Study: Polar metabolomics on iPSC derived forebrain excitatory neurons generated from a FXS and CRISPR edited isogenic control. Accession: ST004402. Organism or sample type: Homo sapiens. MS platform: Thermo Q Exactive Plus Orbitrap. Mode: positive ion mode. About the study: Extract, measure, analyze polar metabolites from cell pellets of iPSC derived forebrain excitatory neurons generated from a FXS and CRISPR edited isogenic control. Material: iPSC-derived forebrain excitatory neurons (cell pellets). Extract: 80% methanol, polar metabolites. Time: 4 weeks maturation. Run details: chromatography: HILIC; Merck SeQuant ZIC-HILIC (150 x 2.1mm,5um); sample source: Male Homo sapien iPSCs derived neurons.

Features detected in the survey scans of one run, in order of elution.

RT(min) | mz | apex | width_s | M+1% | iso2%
0.05 | 136.087 | 4.3e5 | 112 | - | -
0.07 | 140.082 | 4.0e5 | 113 | - | -
0.07 | 166.098 | 1.5e5 | 113 | - | -
0.10 | 135.092 | 9.1e4 | 64 | - | -
0.10 | 101.116 | 3.5e4 | 12 | - | -
0.15 | 160.901 | 2.8e4 | 7 | - | -
0.20 | 120.056 | 8.5e4 | 60 | - | -
0.22 | 172.133 | 1.1e5 | 112 | - | -
0.22 | 162.066 | 3.0e4 | 25 | - | -
0.22 | 149.074 | 2.8e4 | 13 | - | -
0.27 | 208.145 | 3.9e4 | 12 | - | -
0.29 | 204.030 | 3.7e4 | 19 | - | -
0.29 | 89.060 | 3.0e4 | 10 | - | -
0.32 | 134.071 | 2.4e5 | 112 | - | -
0.32 | 208.023 | 8.0e4 | 19 | - | -
0.32 | 277.095 | 3.6e4 | 15 | - | -
0.32 | 159.100 | 3.5e4 | 16 | - | -
0.32 | 208.108 | 3.4e4 | 23 | - | -
0.32 | 183.078 | 3.3e4 | 15 | - | -
0.34 | 198.124 | 3.5e4 | 23 | - | -
0.34 | 197.103 | 3.4e4 | 22 | - | -
0.34 | 108.069 | 3.4e4 | 26 | - | -
0.36 | 186.087 | 3.0e4 | 19 | - | -
0.36 | 160.076 | 2.8e4 | 22 | - | -
0.36 | 192.124 | 2.8e4 | 10 | - | -
0.44 | 144.077 | 3.6e4 | 13 | - | -
0.44 | 141.983 | 3.0e4 | 15 | - | -
0.44 | 110.080 | 2.7e4 | 9 | - | -
0.46 | 203.184 | 3.9e4 | 23 | - | -
0.46 | 168.102 | 3.6e4 | 35 | - | -
0.46 | 114.075 | 3.5e4 | 6 | - | -
0.46 | 126.074 | 3.2e4 | 10 | - | -
0.46 | 136.051 | 3.1e4 | 17 | - | -
0.46 | 326.280 | 2.6e4 | 15 | - | -
0.49 | 141.102 | 1.3e5 | 111 | - | -
0.49 | 197.092 | 3.5e4 | 22 | - | -
0.49 | 112.059 | 3.3e4 | 20 | - | -
0.49 | 160.967 | 3.2e4 | 20 | - | -
0.49 | 192.113 | 2.9e4 | 23 | - | -
0.51 | 219.124 | 3.3e4 | 16 | - | -
0.51 | 158.093 | 3.3e4 | 12 | - | -
0.51 | 161.128 | 3.2e4 | 13 | - | -
0.53 | 234.149 | 3.0e4 | 16 | - | -
0.56 | 118.082 | 8.2e4 | 25 | - | -
0.56 | 109.040 | 3.4e4 | 22 | - | -
0.56 | 206.117 | 3.4e4 | 12 | - | -
0.56 | 550.628 | 3.0e4 | 19 | - | -
0.56 | 228.196 | 2.7e4 | 7 | - | -
0.63 | 145.097 | 1.2e5 | 112 | - | -
0.63 | 134.118 | 3.9e4 | 31 | - | -
0.63 | 156.113 | 3.7e4 | 16 | - | -
0.63 | 223.119 | 3.2e4 | 20 | - | -
0.63 | 335.196 | 2.8e4 | 12 | - | -
0.63 | 319.054 | 2.7e4 | 13 | - | -
0.66 | 214.108 | 4.3e4 | 74 | - | -
0.66 | 309.148 | 3.4e4 | 22 | - | -
0.66 | 108.068 | 3.2e4 | 6 | - | -
0.68 | 118.082 | 8.4e4 | 44 | - | -
0.68 | 73.085 | 3.3e4 | 16 | - | -
0.68 | 126.074 | 3.3e4 | 20 | - | -
0.68 | 150.027 | 2.8e4 | 12 | - | -
0.70 | 159.100 | 3.8e4 | 29 | - | -
0.70 | 178.114 | 3.3e4 | 19 | - | -
0.70 | 198.196 | 2.5e4 | 15 | - | -
0.73 | 104.037 | 5.1e4 | 71 | - | -
0.73 | 190.097 | 3.8e4 | 67 | - | -
0.73 | 144.077 | 3.5e4 | 9 | - | -
0.75 | 114.128 | 2.9e5 | 111 | - | -
0.75 | 128.107 | 1.1e5 | 113 | - | -
0.75 | 130.098 | 7.3e4 | 112 | - | -
0.75 | 118.083 | 6.3e4 | 16 | - | -
0.75 | 108.064 | 5.3e4 | 100 | - | -
0.75 | 162.066 | 4.2e4 | 49 | - | -
0.75 | 127.098 | 4.2e4 | 63 | - | -
0.75 | 149.074 | 3.6e4 | 13 | - | -
0.75 | 210.124 | 3.4e4 | 31 | - | -
0.75 | 141.139 | 3.3e4 | 35 | - | -
0.75 | 116.090 | 3.2e4 | 13 | - | -
0.75 | 438.378 | 3.0e4 | 17 | - | -
0.75 | 184.064 | 2.8e4 | 13 | - | -
0.75 | 227.117 | 2.7e4 | 13 | - | -
0.75 | 178.086 | 2.6e4 | 12 | - | -
0.78 | 138.066 | 2.0e5 | 113 | - | -
0.78 | 163.133 | 3.8e4 | 19 | - | -
0.78 | 157.988 | 3.1e4 | 38 | - | -
0.80 | 195.122 | 8.9e4 | 77 | - | -
0.80 | 277.095 | 4.0e4 | 19 | - | -
0.80 | 194.104 | 3.7e4 | 25 | - | -
0.80 | 182.118 | 3.5e4 | 52 | - | -
0.80 | 203.184 | 3.4e4 | 10 | - | -
0.80 | 158.986 | 3.2e4 | 25 | - | -
0.83 | 198.124 | 3.5e4 | 13 | - | -
0.83 | 101.060 | 3.5e4 | 79 | - | -
0.83 | 178.035 | 3.4e4 | 63 | - | -
0.83 | 193.002 | 3.3e4 | 10 | - | -
0.83 | 84.064 | 3.0e4 | 17 | - | -
0.85 | 257.149 | 5.6e4 | 13 | - | -
0.85 | 119.060 | 2.7e4 | 7 | - | -
0.87 | 208.023 | 9.1e4 | 42 | - | -
0.87 | 131.060 | 6.1e4 | 48 | - | -
0.87 | 152.107 | 3.9e4 | 44 | - | -
0.87 | 191.085 | 3.5e4 | 48 | - | -
0.87 | 224.114 | 3.3e4 | 28 | - | -
0.87 | 236.035 | 2.8e4 | 13 | - | -
0.87 | 421.173 | 2.5e4 | 12 | - | -
0.90 | 148.087 | 2.5e5 | 112 | - | -
0.90 | 225.123 | 4.1e4 | 52 | - | -
0.90 | 123.081 | 3.6e4 | 17 | - | -
0.90 | 174.055 | 3.1e4 | 16 | - | -
0.90 | 175.087 | 3.0e4 | 36 | - | -
0.90 | 162.091 | 2.8e4 | 16 | - | -
0.92 | 208.144 | 3.4e4 | 16 | - | -
0.92 | 152.093 | 3.4e4 | 12 | - | -
0.92 | 197.103 | 3.4e4 | 22 | - | -
0.92 | 89.060 | 3.0e4 | 25 | - | -
0.92 | 291.243 | 2.2e4 | 15 | - | -
0.95 | 130.154 | 6.5e4 | 38 | - | -
0.95 | 269.211 | 3.7e4 | 29 | - | -
0.95 | 149.074 | 3.6e4 | 29 | - | -
0.95 | 160.967 | 3.3e4 | 12 | - | -
0.95 | 83.086 | 3.2e4 | 41 | - | -
0.95 | 164.071 | 3.1e4 | 19 | - | -
0.95 | 146.071 | 3.0e4 | 10 | - | -
0.97 | 130.163 | 6.6e4 | 36 | - | -
1.00 | 238.180 | 3.6e4 | 16 | - | -
1.00 | 128.144 | 3.0e4 | 12 | - | -
1.02 | 114.075 | 4.4e4 | 67 | - | -
1.02 | 200.093 | 2.9e4 | 10 | - | -
1.04 | 184.133 | 4.2e4 | 44 | - | -
1.04 | 297.220 | 3.9e4 | 20 | - | -
1.04 | 213.094 | 3.7e4 | 60 | - | -
1.04 | 177.139 | 3.4e4 | 33 | - | -
1.04 | 237.164 | 2.9e4 | 12 | - | -
1.04 | 550.628 | 2.8e4 | 20 | - | -
1.07 | 131.156 | 4.6e4 | 31 | - | -
1.07 | 168.946 | 3.4e4 | 16 | - | -
1.07 | 142.061 | 3.0e4 | 25 | - | -
1.09 | 85.077 | 3.0e5 | 112 | - | -
1.09 | 134.118 | 3.8e4 | 23 | - | -
1.09 | 187.144 | 3.7e4 | 102 | - | -
1.12 | 144.138 | 4.4e4 | 96 | - | -
1.12 | 335.158 | 4.0e4 | 19 | - | -
1.12 | 140.107 | 3.8e4 | 71 | - | -
1.12 | 198.124 | 3.6e4 | 44 | - | -
1.12 | 192.113 | 3.2e4 | 12 | - | -
1.12 | 211.144 | 3.0e4 | 44 | - | -
1.14 | 118.091 | 7.3e4 | 55 | - | -
1.14 | 95.086 | 3.3e4 | 12 | - | -
1.14 | 156.138 | 2.9e4 | 16 | - | -
1.17 | 234.918 | 4.9e4 | 99 | - | -
1.17 | 163.133 | 3.4e4 | 10 | - | -
1.17 | 174.055 | 3.4e4 | 22 | - | -
1.17 | 199.108 | 3.4e4 | 35 | - | -
1.17 | 192.124 | 3.0e4 | 16 | - | -
1.17 | 112.059 | 3.0e4 | 16 | - | -
1.19 | 210.124 | 3.3e4 | 26 | - | -
1.19 | 319.054 | 2.6e4 | 19 | - | -
1.21 | 146.071 | 3.2e4 | 15 | - | -
1.21 | 93.041 | 2.9e4 | 12 | - | -
1.21 | 277.095 | 2.9e4 | 12 | - | -
1.24 | 111.056 | 4.2e5 | 60 | - | -
1.24 | 126.066 | 2.7e5 | 112 | - | -
1.24 | 152.082 | 2.1e5 | 112 | - | -
1.24 | 139.087 | 1.5e5 | 112 | - | -
1.24 | 138.103 | 1.4e5 | 113 | - | -
1.24 | 143.118 | 1.3e5 | 112 | - | -
1.24 | 167.093 | 1.2e5 | 111 | - | -
1.24 | 194.092 | 4.4e4 | 17 | - | -
1.24 | 211.108 | 3.6e4 | 12 | - | -
1.24 | 220.061 | 3.5e4 | 28 | - | -
1.24 | 147.092 | 3.5e4 | 16 | - | -
1.24 | 197.092 | 3.4e4 | 26 | - | -
1.24 | 158.093 | 3.3e4 | 9 | - | -
1.24 | 178.086 | 3.2e4 | 23 | - | -
1.24 | 137.090 | 3.1e4 | 17 | - | -
1.24 | 84.064 | 2.9e4 | 35 | - | -
1.26 | 99.056 | 3.4e5 | 113 | - | -
1.26 | 128.082 | 1.7e5 | 111 | - | -
1.26 | 128.143 | 4.1e4 | 6 | - | -
1.26 | 208.119 | 3.9e4 | 9 | - | -
1.26 | 209.201 | 3.9e4 | 25 | - | -
1.26 | 141.085 | 3.8e4 | 28 | - | -
1.26 | 141.139 | 3.0e4 | 35 | - | -
1.29 | 204.030 | 4.8e4 | 73 | - | -
1.29 | 215.158 | 3.5e4 | 13 | - | -
1.34 | 84.056 | 9.5e4 | 109 | - | -
1.34 | 152.107 | 3.7e4 | 19 | - | -
1.36 | 122.071 | 3.8e5 | 113 | - | -
1.36 | 114.066 | 2.2e5 | 112 | - | -
1.36 | 146.118 | 1.4e5 | 73 | - | -
1.36 | 124.076 | 1.2e5 | 108 | - | -
1.36 | 168.076 | 1.1e5 | 68 | - | -
1.36 | 83.086 | 3.5e4 | 29 | - | -
1.36 | 171.076 | 3.3e4 | 13 | - | -
1.36 | 272.185 | 3.1e4 | 17 | - | -
1.36 | 199.108 | 3.0e4 | 9 | - | -
1.36 | 175.087 | 2.9e4 | 17 | - | -
1.36 | 181.133 | 2.7e4 | 28 | - | -
1.38 | 156.102 | 5.6e4 | 84 | - | -
1.38 | 188.129 | 3.9e4 | 20 | - | -
1.38 | 254.175 | 3.7e4 | 42 | - | -
1.38 | 326.280 | 3.2e4 | 9 | - | -
1.38 | 160.967 | 3.2e4 | 12 | - | -
1.41 | 223.119 | 3.7e4 | 42 | - | -
1.41 | 170.081 | 3.7e4 | 50 | - | -
1.41 | 169.068 | 3.1e4 | 19 | - | -
1.41 | 152.118 | 3.0e4 | 20 | - | -
1.43 | 99.092 | 1.7e5 | 112 | - | -
1.43 | 213.123 | 5.0e4 | 93 | - | -
1.43 | 160.087 | 4.4e4 | 38 | - | -
1.43 | 136.112 | 3.8e4 | 13 | - | -
1.43 | 158.092 | 3.8e4 | 12 | - | -
1.43 | 182.129 | 3.0e4 | 29 | - | -
1.43 | 74.095 | 2.8e4 | 32 | - | -
1.46 | 196.080 | 3.9e4 | 15 | - | -
1.46 | 222.149 | 3.8e4 | 31 | - | -
1.46 | 203.184 | 3.4e4 | 28 | - | -
1.46 | 197.103 | 3.3e4 | 42 | - | -
1.46 | 177.033 | 3.3e4 | 47 | - | -
1.46 | 208.144 | 3.2e4 | 20 | - | -
1.46 | 165.066 | 3.1e4 | 35 | - | -
1.48 | 132.121 | 7.2e4 | 83 | - | -
1.48 | 177.139 | 4.4e4 | 36 | - | -
1.48 | 102.055 | 4.3e4 | 102 | - | -
1.48 | 232.154 | 4.1e4 | 15 | - | -
1.48 | 250.093 | 3.6e4 | 45 | - | -
1.48 | 257.960 | 3.3e4 | 13 | - | -
1.48 | 221.074 | 3.3e4 | 35 | - | -
1.48 | 142.061 | 3.2e4 | 23 | - | -
1.48 | 109.040 | 3.1e4 | 20 | - | -
1.48 | 101.116 | 2.8e4 | 39 | - | -
1.48 | 164.118 | 2.7e4 | 9 | - | -
1.51 | 118.091 | 9.2e4 | 31 | - | -
1.51 | 416.373 | 4.7e4 | 42 | - | -
1.51 | 194.129 | 4.7e4 | 99 | - | -
1.51 | 281.125 | 3.9e4 | 29 | - | -
1.51 | 268.104 | 3.7e4 | 23 | - | -
1.51 | 194.104 | 3.5e4 | 38 | - | -
1.51 | 206.117 | 3.3e4 | 10 | - | -
1.51 | 277.095 | 3.2e4 | 17 | - | -
1.53 | 100.051 | 7.4e4 | 112 | - | -
1.53 | 200.128 | 4.4e4 | 89 | - | -
1.53 | 71.061 | 4.4e4 | 102 | - | -
1.53 | 180.088 | 4.1e4 | 33 | - | -
1.53 | 156.113 | 3.5e4 | 55 | - | -
1.53 | 163.133 | 3.2e4 | 19 | - | -
1.53 | 238.180 | 2.9e4 | 16 | - | -
1.53 | 105.074 | 2.9e4 | 16 | - | -
1.53 | 157.988 | 2.7e4 | 16 | - | -
1.55 | 120.102 | 1.0e5 | 109 | - | -
1.55 | 337.296 | 4.7e4 | 48 | - | -
1.55 | 178.130 | 4.6e4 | 34 | - | -
1.55 | 160.076 | 3.8e4 | 67 | - | -
1.55 | 179.119 | 3.4e4 | 15 | - | -
1.55 | 146.071 | 3.3e4 | 19 | - | -
1.55 | 144.077 | 3.3e4 | 42 | - | -
1.55 | 152.093 | 3.3e4 | 36 | - | -
1.55 | 152.107 | 3.1e4 | 16 | - | -
1.55 | 164.101 | 2.9e4 | 13 | - | -
1.58 | 157.170 | 5.1e4 | 71 | - | -
1.58 | 141.983 | 3.1e4 | 31 | - | -
1.60 | 118.091 | 7.6e4 | 16 | - | -
1.60 | 131.126 | 6.4e4 | 87 | - | -
1.60 | 222.112 | 5.6e4 | 98 | - | -
1.60 | 215.158 | 3.6e4 | 20 | - | -
1.63 | 206.154 | 2.0e5 | 49 | - | -
1.63 | 182.118 | 4.5e4 | 38 | - | -
1.65 | 196.133 | 4.4e4 | 87 | - | -
1.65 | 178.116 | 4.1e4 | 22 | - | -
1.65 | 137.090 | 3.0e4 | 13 | - | -
1.65 | 186.087 | 2.9e4 | 17 | - | -
1.65 | 178.035 | 2.8e4 | 12 | - | -
1.68 | 296.051 | 4.0e4 | 29 | - | -
1.68 | 159.100 | 4.0e4 | 39 | - | -
1.68 | 156.138 | 3.1e4 | 6 | - | -
1.68 | 149.074 | 2.7e4 | 10 | - | -
1.68 | 174.055 | 2.3e4 | 9 | - | -
1.70 | 238.199 | 1.7e5 | 38 | - | -
1.70 | 209.103 | 3.9e4 | 38 | - | -
1.70 | 169.142 | 3.1e4 | 41 | - | -
1.70 | 141.051 | 2.6e4 | 10 | - | -
1.72 | 125.082 | 1.8e5 | 112 | - | -
1.72 | 194.092 | 4.3e4 | 20 | - | -
1.72 | 199.108 | 3.5e4 | 15 | - | -
1.75 | 158.040 | 5.5e4 | 12 | - | -
1.75 | 240.170 | 4.8e4 | 7 | - | -
1.75 | 157.045 | 3.7e4 | 15 | - | -
1.75 | 170.081 | 3.2e4 | 9 | - | -
1.75 | 277.062 | 2.8e4 | 13 | - | -
1.77 | 118.082 | 8.3e4 | 47 | - | -
1.77 | 168.076 | 7.7e4 | 10 | - | -
1.77 | 178.131 | 4.7e4 | 7 | - | -
1.77 | 164.071 | 4.0e4 | 35 | - | -
1.80 | 182.190 | 6.2e4 | 29 | - | -
1.80 | 122.081 | 4.5e4 | 73 | - | -
1.82 | 222.116 | 1.7e5 | 13 | - | -
1.82 | 212.103 | 7.9e4 | 7 | - | -
1.82 | 213.094 | 6.7e4 | 10 | - | -
1.82 | 212.106 | 6.0e4 | 45 | - | -
1.82 | 178.114 | 5.5e4 | 47 | - | -
1.82 | 212.087 | 4.7e4 | 13 | - | -
1.82 | 87.100 | 4.6e4 | 58 | - | -
1.85 | 838.559 | 3.5e5 | 7 | 49 | -
1.85 | 577.519 | 1.2e5 | 6 | - | -
1.85 | 532.355 | 1.2e5 | 7 | - | -
1.85 | 199.217 | 8.9e4 | 22 | - | -
1.85 | 228.123 | 5.2e4 | 45 | - | -
1.85 | 380.337 | 4.8e4 | 6 | - | -
1.87 | 708.511 | 3.6e5 | 7 | 49 | -
1.87 | 504.323 | 2.6e5 | 9 | - | -
1.87 | 762.529 | 2.3e5 | 7 | - | -
1.87 | 564.535 | 1.9e5 | 6 | - | -
1.87 | 887.563 | 1.9e5 | 9 | 73 | -
1.87 | 625.519 | 1.7e5 | 7 | - | -
1.87 | 788.544 | 1.7e5 | 7 | - | -
1.87 | 736.542 | 1.3e5 | 6 | - | -
1.87 | 219.174 | 1.2e5 | 7 | - | -
1.87 | 810.528 | 6.5e4 | 6 | - | -
1.87 | 836.543 | 5.6e4 | 6 | - | -
1.89 | 566.551 | 4.5e5 | 10 | 46 | -
1.89 | 794.568 | 3.7e5 | 11 | 59 | -
1.89 | 766.537 | 3.4e5 | 10 | 47 | -
1.89 | 750.543 | 3.0e5 | 10 | 45 | -
1.89 | 536.504 | 2.3e5 | 9 | - | -
1.89 | 545.456 | 2.3e5 | 9 | - | -
1.89 | 778.574 | 2.0e5 | 13 | 61 | -
1.89 | 740.522 | 1.9e5 | 10 | - | -
1.89 | 780.588 | 1.9e5 | 20 | - | -
1.89 | 429.372 | 1.2e5 | 7 | - | -
1.89 | 524.503 | 1.2e5 | 6 | - | -
1.89 | 531.441 | 1.1e5 | 7 | - | -
1.89 | 73.717 | 9.8e4 | 6 | - | -
1.89 | 510.488 | 9.0e4 | 6 | - | -
1.89 | 662.571 | 8.4e4 | 6 | - | -
1.89 | 487.296 | 8.0e4 | 6 | - | -
1.89 | 85.394 | 7.4e4 | 6 | - | -
1.92 | 537.535 | 4.5e5 | 9 | 34 | -
1.92 | 718.537 | 3.7e5 | 21 | 37 | -
1.92 | 724.527 | 3.4e5 | 10 | 50 | -
1.92 | 565.566 | 2.6e5 | 9 | - | -
1.92 | 430.380 | 1.8e5 | 7 | - | -
1.92 | 716.522 | 1.6e5 | 9 | - | -
1.92 | 742.537 | 1.3e5 | 9 | - | -
1.92 | 702.542 | 1.2e5 | 7 | - | -
1.94 | 369.351 | 4.4e5 | 14 | - | -
1.94 | 780.553 | 4.0e5 | 13 | 53 | -
1.94 | 746.605 | 4.0e5 | 18 | 42 | -
1.94 | 226.180 | 3.9e5 | 11 | - | -
1.94 | 84.620 | 3.5e5 | 11 | - | -
1.94 | 754.537 | 3.2e5 | 11 | - | -
1.94 | 431.179 | 3.0e5 | 11 | - | -
1.94 | 772.584 | 2.9e5 | 14 | - | -
1.94 | 466.175 | 2.9e5 | 10 | - | -
1.94 | 81.394 | 2.9e5 | 9 | - | -
1.94 | 84.285 | 2.8e5 | 13 | - | -
1.94 | 747.572 | 2.8e5 | 21 | - | -
1.94 | 742.574 | 2.7e5 | 11 | - | -
1.94 | 744.553 | 2.6e5 | 16 | 56 | -
1.94 | 806.569 | 2.5e5 | 11 | 50 | -
1.94 | 834.600 | 2.5e5 | 13 | 56 | -
1.94 | 449.149 | 2.2e5 | 11 | - | -
1.94 | 244.191 | 1.8e5 | 9 | - | -
1.94 | 395.363 | 1.8e5 | 11 | - | -
1.94 | 383.331 | 1.8e5 | 10 | - | -
1.94 | 87.400 | 1.7e5 | 10 | - | -
1.94 | 321.315 | 1.6e5 | 10 | - | -
1.94 | 86.952 | 1.6e5 | 10 | - | -
1.94 | 90.066 | 1.6e5 | 11 | - | -
1.94 | 744.589 | 1.5e5 | 9 | - | -
1.94 | 401.172 | 1.2e5 | 9 | - | -
1.94 | 84.397 | 1.1e5 | 9 | - | -
1.94 | 367.336 | 1.1e5 | 6 | - | -
1.94 | 768.588 | 1.1e5 | 7 | - | -
1.94 | 766.574 | 1.1e5 | 7 | - | -
1.94 | 628.195 | 9.3e4 | 7 | - | -
1.94 | 87.624 | 8.9e4 | 6 | - | -
1.94 | 858.600 | 8.3e4 | 6 | - | -
1.96 | 352.321 | 4.5e5 | 11 | - | -
1.96 | 704.523 | 4.1e5 | 14 | 47 | -
1.96 | 471.294 | 3.5e5 | 9 | - | -
1.96 | 310.310 | 3.1e5 | 11 | - | -
1.96 | 774.599 | 2.5e5 | 17 | 57 | -
1.96 | 720.552 | 2.5e5 | 21 | - | -
1.96 | 621.629 | 2.1e5 | 7 | - | -
1.96 | 399.250 | 1.9e5 | 9 | - | -
1.96 | 452.249 | 1.9e5 | 14 | - | -
1.96 | 728.522 | 1.9e5 | 11 | - | -
1.96 | 84.508 | 1.7e5 | 11 | - | -
1.96 | 832.584 | 1.6e5 | 7 | - | -
1.96 | 78.504 | 1.6e5 | 13 | - | -
1.96 | 781.593 | 1.4e5 | 10 | - | -
1.96 | 250.191 | 1.4e5 | 9 | - | -
1.96 | 293.222 | 1.3e5 | 6 | - | -
1.96 | 599.391 | 1.2e5 | 6 | - | -
1.96 | 81.506 | 1.1e5 | 7 | - | -
1.96 | 208.170 | 9.1e4 | 9 | - | -
1.96 | 198.185 | 8.6e4 | 6 | - | -
1.99 | 488.358 | 3.1e5 | 13 | - | -
1.99 | 421.317 | 2.8e5 | 10 | - | -
1.99 | 386.196 | 1.7e5 | 6 | - | -
